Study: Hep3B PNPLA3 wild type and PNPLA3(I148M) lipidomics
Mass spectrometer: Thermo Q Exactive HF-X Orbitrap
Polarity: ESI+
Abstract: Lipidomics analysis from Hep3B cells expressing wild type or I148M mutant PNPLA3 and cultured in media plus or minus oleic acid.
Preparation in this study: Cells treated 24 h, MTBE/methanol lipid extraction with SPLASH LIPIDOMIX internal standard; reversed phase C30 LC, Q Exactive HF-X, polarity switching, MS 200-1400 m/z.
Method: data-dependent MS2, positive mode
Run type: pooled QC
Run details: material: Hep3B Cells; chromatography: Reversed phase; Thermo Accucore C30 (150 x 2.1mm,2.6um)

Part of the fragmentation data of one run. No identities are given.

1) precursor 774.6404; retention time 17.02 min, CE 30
74.0969,1.000|92.8691,0.057|135.0170,0.055|165.0166,0.054|179.0499,0.059|184.0729,0.214|285.1186,0.065|302.7879,0.120|358.8062,0.064|384.3249,0.305|412.3567,0.086|441.9957,0.061

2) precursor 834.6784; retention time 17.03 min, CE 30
62.0267,0.119|70.0323,0.077|85.8794,0.074|89.0600,0.083|109.1121,0.088|128.9857,0.079|162.9690,0.102|190.8255,0.075|198.0582,0.072|302.7866,0.090|834.6777,1.000

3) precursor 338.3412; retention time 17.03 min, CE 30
63.0062,0.387|86.9561,0.371|107.1246,0.396|120.8968,0.450|171.1376,0.576|174.9905,0.448|215.0934,0.808|215.1042,1.000|218.0695,0.386|302.7915,0.574

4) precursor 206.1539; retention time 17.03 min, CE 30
58.9300,0.046|59.0449,0.048|75.0229,0.062|81.8913,0.055|88.9758,0.050|160.0962,0.059|206.1537,1.000

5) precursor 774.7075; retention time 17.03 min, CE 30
62.0816,0.137|74.0969,1.000|141.9291,0.095|148.0290,0.095|184.0730,0.496|203.0465,0.101|210.7870,0.790|210.7999,0.307|228.0692,0.089|232.0948,0.092|302.7967,0.278|384.3247,0.349|441.2131,0.094|485.1196,0.104|511.2107,0.098|535.7852,0.108

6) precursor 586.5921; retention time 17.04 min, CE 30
50.0859,0.055|56.7085,0.055|65.6945,0.063|66.3458,0.064|66.5150,0.060|102.7844,0.071|210.1517,0.072|214.3670,0.105|214.3774,0.288|236.2367,1.000|250.2524,0.102

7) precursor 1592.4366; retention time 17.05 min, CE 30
119.8777,0.121|130.8972,0.127|147.8844,0.118|167.0555,0.191|210.8570,1.000|210.8695,0.421|210.8788,0.167|285.0093,0.325|299.0608,0.409|302.7988,0.298|355.0691,0.319|359.0275,0.363|362.1490,0.119|455.1735,0.159|456.8691,0.130|492.6234,0.131|503.4692,0.143|550.0755,0.141|1214.4338,0.139

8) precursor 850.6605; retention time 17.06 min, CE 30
124.9682,0.088|184.0731,1.000|204.1918,0.095|302.7943,0.186|428.6891,0.106|496.1920,0.110|509.0724,0.107|776.4229,0.119

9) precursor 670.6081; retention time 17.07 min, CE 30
159.8503,0.098|198.8413,0.112|233.0180,0.109|263.2982,0.098|302.7974,0.300|570.1185,0.113|670.6094,1.000

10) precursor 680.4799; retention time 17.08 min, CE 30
68.0599,0.699|96.9189,0.489|129.8539,0.585|188.0927,0.710|210.9795,0.547|295.2075,0.552|398.3849,0.539|495.2664,1.000|543.4708,0.700

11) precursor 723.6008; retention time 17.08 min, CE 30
62.0737,0.050|136.8645,0.039|142.0858,0.046|147.9991,0.039|210.9321,0.060|210.9412,0.303|210.9543,0.148|237.9755,0.040|282.1434,0.039|302.7861,0.065|439.2013,0.048|456.1849,0.054|474.4892,0.043|495.2640,0.137|723.5992,1.000

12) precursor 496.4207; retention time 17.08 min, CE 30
52.9467,0.232|89.0600,0.403|90.9999,0.197|91.9449,0.185|133.0856,0.339|137.1698,0.256|145.1718,0.201|199.1161,0.203|216.2635,0.230|294.7590,0.193|302.7907,1.000|331.2460,0.209|458.8727,0.257

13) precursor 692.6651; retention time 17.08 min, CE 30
119.1376,0.225|231.0809,0.226|262.2528,1.000|302.7837,0.629|302.8040,0.377|555.7296,0.246

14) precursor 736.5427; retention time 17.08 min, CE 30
68.9331,0.356|74.0969,1.000|85.8886,0.240|96.0304,0.256|174.8281,0.273|215.2708,0.284|237.7564,0.250|270.9808,0.257|302.7875,0.578|427.4423,0.290|440.2193,0.263|473.7388,0.314|729.7755,0.275

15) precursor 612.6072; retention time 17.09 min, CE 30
119.1298,0.036|132.8881,0.031|262.2524,1.000|302.7901,0.159|436.2704,0.036

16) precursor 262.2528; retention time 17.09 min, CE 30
167.1867,0.081|262.2522,1.000

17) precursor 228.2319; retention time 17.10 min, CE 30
66.9412,0.058|66.9432,0.058|84.9600,0.099|117.9547,0.053|122.9430,0.072|149.0594,0.319|207.9118,0.058|221.1323,0.059|228.2319,1.000

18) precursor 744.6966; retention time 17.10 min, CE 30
213.9593,0.941|213.9718,0.768|302.7848,0.388|384.3252,0.793|386.3412,1.000|451.0986,0.343|486.9764,0.435|521.0194,0.454|526.6617,0.389

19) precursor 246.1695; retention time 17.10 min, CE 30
84.9601,1.000|109.9700,0.115|112.8773,0.103|125.9862,0.366|143.9966,0.214|145.0171,0.130|163.0276,0.416|169.0856,0.324|169.7932,0.117|187.0961,0.127|213.9633,0.180

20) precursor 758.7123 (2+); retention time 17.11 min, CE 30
118.8657,0.140|167.0553,0.186|173.9298,0.128|184.0730,1.000|200.2811,0.145|247.7650,0.120|262.1940,0.136|266.9265,0.114|285.0094,0.127|295.5024,0.144|299.0611,0.469|302.7865,0.519|334.4010,0.125|359.0275,0.370|384.3256,0.413|386.3409,0.162|403.3669,0.158|442.5283,0.150|674.6876,0.156

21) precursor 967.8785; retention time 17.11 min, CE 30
112.9706,0.099|115.9819,0.089|138.1071,0.086|166.1271,0.091|196.7656,0.085|302.7825,0.482|302.8037,0.249|384.3245,0.618|386.3408,1.000|403.3686,0.146|433.0925,0.100|531.5090,0.105|667.5656,0.104|710.7773,0.177

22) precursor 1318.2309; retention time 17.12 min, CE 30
99.0777,0.029|104.1388,0.032|212.2606,0.031|302.7927,0.152|329.7035,0.029|492.0023,0.037|566.3351,0.034|639.9957,0.032|660.0245,0.032|670.6098,1.000|700.1576,0.038|711.6303,0.033|730.1136,0.029|781.9473,0.041|791.3365,0.036|797.3763,0.031|831.5836,0.034|845.6367,0.031|856.8431,0.051|1136.0950,0.035

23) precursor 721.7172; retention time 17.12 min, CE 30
66.9445,0.181|72.0363,0.170|74.0969,1.000|188.2425,0.215|262.2528,0.534|276.1452,0.173|302.7854,0.492|302.8030,0.243|358.3899,0.185|437.0917,0.258|545.4899,0.202

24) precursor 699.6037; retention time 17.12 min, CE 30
91.0596,0.292|105.0701,0.713|137.8693,0.333|216.9312,0.273|225.2552,0.267|302.7899,1.000|358.3109,0.464|362.0854,0.321|384.3256,0.688|577.9663,0.306

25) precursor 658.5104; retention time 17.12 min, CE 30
58.9132,0.227|85.0141,0.258|89.0600,1.000|133.0857,0.680|181.1596,0.242|210.1869,0.248|226.0250,0.253|228.8901,0.222|245.8149,0.233|252.8446,0.236|279.8911,0.294|288.9289,0.243|302.7896,0.896|358.3097,0.272|359.3117,0.402|505.2806,0.264|646.0137,0.298

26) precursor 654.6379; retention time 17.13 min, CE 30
99.0518,0.194|117.8757,0.234|242.2736,0.215|302.7836,0.409|469.4266,0.227|646.5395,0.220|654.6347,1.000

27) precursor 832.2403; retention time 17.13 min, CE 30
86.0237,0.279|103.0878,0.214|120.9426,0.226|138.0348,0.230|157.0444,0.225|159.8318,0.218|184.0731,0.389|226.0546,0.260|239.0947,0.269|302.7867,1.000|355.0692,0.307|408.2238,0.211|574.4627,0.244|691.2081,0.224

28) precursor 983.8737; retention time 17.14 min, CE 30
105.0702,0.055|117.0702,0.035|173.1322,0.030|184.8089,0.031|201.1634,0.027|252.1508,0.028|259.1773,0.030|302.7903,0.095|339.1310,0.033|355.2985,0.153|367.2986,0.044|384.3252,1.000|384.3533,0.046|401.3519,0.306|840.8955,0.035

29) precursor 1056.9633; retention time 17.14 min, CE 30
74.0969,0.691|123.8456,0.213|143.0141,0.242|205.9557,0.222|240.8595,0.250|244.2649,0.252|261.2500,0.210|296.8536,0.213|302.7850,1.000|312.3690,0.223|384.3250,0.566|401.3525,0.328|704.8792,0.336|735.7248,0.249|896.3072,0.244|913.7811,0.271

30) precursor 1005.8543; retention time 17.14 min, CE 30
127.1471,0.144|129.0984,0.136|167.1561,0.147|302.7917,0.317|329.6812,0.169|434.3486,0.151|541.7941,0.169|691.2393,0.191|703.5065,0.156|705.5881,0.428|727.1526,0.185|1005.8544,1.000

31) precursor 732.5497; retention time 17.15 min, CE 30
89.0600,0.145|149.0273,0.107|151.0010,0.109|159.8266,0.114|184.0732,1.000|234.2093,0.104|251.1832,0.108|302.7888,0.452|384.3248,0.362|387.3435,0.135|388.3488,0.124|401.3528,0.141|426.7652,0.118|431.3804,0.111|550.2187,0.114|701.4587,0.216

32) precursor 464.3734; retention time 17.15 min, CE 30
89.8688,0.428|91.9355,0.418|109.8468,0.398|111.1394,0.378|149.0233,0.594|206.2641,0.427|212.8272,0.478|229.2291,0.461|302.7822,1.000|302.8020,0.907

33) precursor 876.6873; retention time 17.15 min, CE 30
73.0928,0.076|154.0942,0.082|184.0731,1.000|219.9155,0.072|228.8962,0.077|253.9286,0.081|270.7963,0.087|302.7936,0.326|310.7807,0.082|366.1214,0.104|511.5897,0.075|701.3035,0.120|714.6287,0.088|873.2794,0.093

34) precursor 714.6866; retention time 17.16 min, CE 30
55.9632,0.199|83.0973,0.183|88.0011,0.180|108.9041,0.181|286.7952,0.197|302.7881,0.397|386.3397,1.000|582.3626,0.220

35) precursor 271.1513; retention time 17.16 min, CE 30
52.9559,0.176|59.0721,0.171|271.1505,1.000

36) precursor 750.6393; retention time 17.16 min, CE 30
64.8839,0.523|70.0818,0.715|125.8844,0.569|127.0580,0.536|185.2096,0.647|190.2431,0.628|302.7877,1.000|302.8178,0.642|328.9729,0.651

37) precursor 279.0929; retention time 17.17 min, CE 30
125.9019,0.039|149.0231,0.163|219.0566,0.058|279.0928,1.000

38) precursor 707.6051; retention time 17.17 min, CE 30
53.9053,0.104|77.9430,0.097|148.1859,0.114|262.2524,0.304|270.9637,0.104|282.2099,0.102|302.8002,0.394|345.0420,0.099|458.1422,0.135|527.8184,0.118|614.2706,0.115|702.1439,0.165|707.6063,1.000

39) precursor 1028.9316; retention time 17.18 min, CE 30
96.8808,0.046|159.8566,0.055|188.0832,0.045|215.7973,0.045|302.7860,0.167|348.9634,0.054|355.2985,0.119|367.2986,0.068|384.3252,1.000|401.3518,0.437|435.3858,0.049|575.5027,0.065|665.5981,0.063|700.6459,0.061|922.7117,0.049

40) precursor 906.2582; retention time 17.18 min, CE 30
65.0063,0.456|136.8583,0.412|171.9032,0.435|239.0943,0.642|240.9656,0.534|302.7954,1.000|372.1136,0.510|420.8372,0.487|486.7515,0.614

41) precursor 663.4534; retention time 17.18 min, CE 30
59.9275,0.072|100.1123,0.249|238.9699,0.070|255.3074,0.077|302.7848,0.343|364.3560,0.203|375.7578,0.094|381.3831,1.000|389.2341,0.080|439.2023,0.146|467.3796,0.090|495.2637,0.462

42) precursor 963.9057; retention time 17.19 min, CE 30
93.0029,0.138|100.1124,0.361|128.9327,0.148|190.1493,0.138|221.9304,0.129|289.2643,0.123|302.7806,0.287|302.7987,0.321|362.8490,0.128|364.3575,0.271|381.3833,1.000|383.3123,0.146|433.0785,0.149|557.4250,0.148|645.6269,0.715|700.8689,0.185|742.8100,0.175|774.4203,0.139|853.4005,0.147|854.0018,0.141

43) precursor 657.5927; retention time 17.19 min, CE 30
51.0107,0.234|89.1035,0.256|91.0355,0.286|101.9540,0.250|138.8983,0.243|279.7035,0.354|286.6856,0.250|302.7946,1.000|358.3098,0.993|384.3235,0.390|586.0908,0.274|613.5288,0.330

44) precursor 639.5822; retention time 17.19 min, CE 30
79.9649,0.694|97.9668,0.663|237.1628,0.778|251.8301,0.666|288.1791,0.755|302.1399,0.647|358.3095,1.000|392.9889,0.626

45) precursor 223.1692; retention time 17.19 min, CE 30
67.0585,0.168|73.0289,0.352|89.0599,0.389|104.0353,0.199|107.0706,0.221|141.1161,0.225|149.0232,0.210|177.2276,0.214|223.1690,1.000

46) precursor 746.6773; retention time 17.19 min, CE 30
53.9727,0.020|61.9940,0.024|89.0601,0.028|105.0700,0.037|117.0700,0.023|131.0854,0.036|133.0858,0.028|184.0728,0.030|201.1640,0.026|293.8585,0.022|293.8774,0.028|355.2990,0.116|367.2989,0.036|384.3253,1.000|385.3284,0.044|401.3522,0.319|402.3545,0.033|634.5123,0.022

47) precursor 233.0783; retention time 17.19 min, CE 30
137.0476,0.176|138.1792,0.179|164.9177,0.173|233.0781,1.000

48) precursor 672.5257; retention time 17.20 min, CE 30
66.0342,0.289|89.0600,0.786|133.0858,0.521|150.8849,0.259|210.2491,0.279|302.7865,1.000|487.7404,0.320|584.3956,0.293|617.7425,0.319

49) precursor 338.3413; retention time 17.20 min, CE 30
107.0012,0.692|108.0754,0.633|171.1370,0.759|171.1698,0.825|174.9823,0.662|302.7867,1.000|338.3393,0.980

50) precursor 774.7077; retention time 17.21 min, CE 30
58.0451,0.077|62.0823,0.085|74.0969,1.000|87.9060,0.082|100.9293,0.076|111.1048,0.072|145.8471,0.087|150.1336,0.085|184.0729,0.252|194.1500,0.098|210.7901,0.949|235.7521,0.083|246.1953,0.088|302.7823,0.112|302.7991,0.165|358.0824,0.095|384.3253,0.336|401.3513,0.150|412.3573,0.102|473.0044,0.089|482.4558,0.098|530.8804,0.088

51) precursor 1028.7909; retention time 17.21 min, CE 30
249.9001,0.037|302.7881,0.046|355.3001,0.067|367.2971,0.045|384.3250,1.000|385.3289,0.053|401.3515,0.411|605.6491,0.046|765.4711,0.047|965.2205,0.040|1021.5173,0.043
